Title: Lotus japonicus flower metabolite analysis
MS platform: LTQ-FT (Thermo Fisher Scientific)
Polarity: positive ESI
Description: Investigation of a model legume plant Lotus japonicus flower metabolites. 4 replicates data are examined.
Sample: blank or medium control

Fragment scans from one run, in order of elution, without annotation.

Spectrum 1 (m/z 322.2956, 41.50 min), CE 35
[148.9929, 101]
[156.1622, 124]
[191.0031, 101]
[251.2884, 116]
[263.0535, 129]
[264.7902, 125]
[268.1011, 248]
[274.9070, 180]
[276.0318, 138]
[276.9598, 929]
[278.2042, 100]
[279.9673, 323]
[280.9892, 354]
[282.1502, 454]
[287.1730, 285]
[303.0191, 999]
[304.0925, 125]
[305.0552, 495]

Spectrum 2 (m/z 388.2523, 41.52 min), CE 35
[371.1182, 999]
[372.2192, 150]

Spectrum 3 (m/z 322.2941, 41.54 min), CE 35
[149.1291, 64]
[205.1314, 85]
[212.1555, 215]
[217.2395, 117]
[235.1187, 92]
[249.1028, 67]
[268.2192, 999]
[274.9304, 197]
[277.2169, 618]
[278.2657, 108]
[279.9218, 422]
[281.0446, 406]
[282.1454, 320]
[285.1115, 184]
[287.2382, 262]
[303.1749, 708]
[304.8850, 408]
[314.0293, 87]

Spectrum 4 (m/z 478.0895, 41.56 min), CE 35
[283.2208, 116]
[318.0080, 60]
[342.1216, 41]
[362.8102, 44]
[371.0729, 66]
[413.2339, 92]
[414.1914, 83]
[419.0670, 47]
[430.9625, 250]
[431.9885, 72]
[432.9398, 168]
[435.9773, 51]
[448.1148, 59]
[455.7341, 52]
[459.1711, 999]
[460.3702, 535]
[461.3105, 79]
[468.3448, 59]

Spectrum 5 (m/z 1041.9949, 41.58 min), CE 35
[376.7736, 386]
[687.8228, 476]
[717.8826, 962]
[905.6310, 225]
[906.5719, 109]
[929.1974, 249]
[963.6989, 502]
[994.7308, 202]
[998.3875, 999]
[1022.3477, 369]
[1024.2340, 259]

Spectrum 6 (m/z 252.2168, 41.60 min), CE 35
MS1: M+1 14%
[207.0775, 999]
[208.0938, 119]

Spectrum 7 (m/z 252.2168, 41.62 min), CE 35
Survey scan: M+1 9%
[207.0519, 999]
[208.0828, 103]

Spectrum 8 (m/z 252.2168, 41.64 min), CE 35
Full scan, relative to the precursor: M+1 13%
[207.1164, 999]
[208.2071, 121]

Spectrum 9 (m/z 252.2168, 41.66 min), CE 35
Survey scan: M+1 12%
[207.0613, 999]
[208.0865, 117]

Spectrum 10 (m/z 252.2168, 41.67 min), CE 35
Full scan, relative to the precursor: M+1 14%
[207.1037, 999]
[208.1202, 127]

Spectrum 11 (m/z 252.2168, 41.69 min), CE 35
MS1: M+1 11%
[207.0632, 999]
[208.1810, 98]

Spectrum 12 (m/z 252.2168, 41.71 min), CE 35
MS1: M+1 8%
[207.0508, 999]
[208.1015, 109]
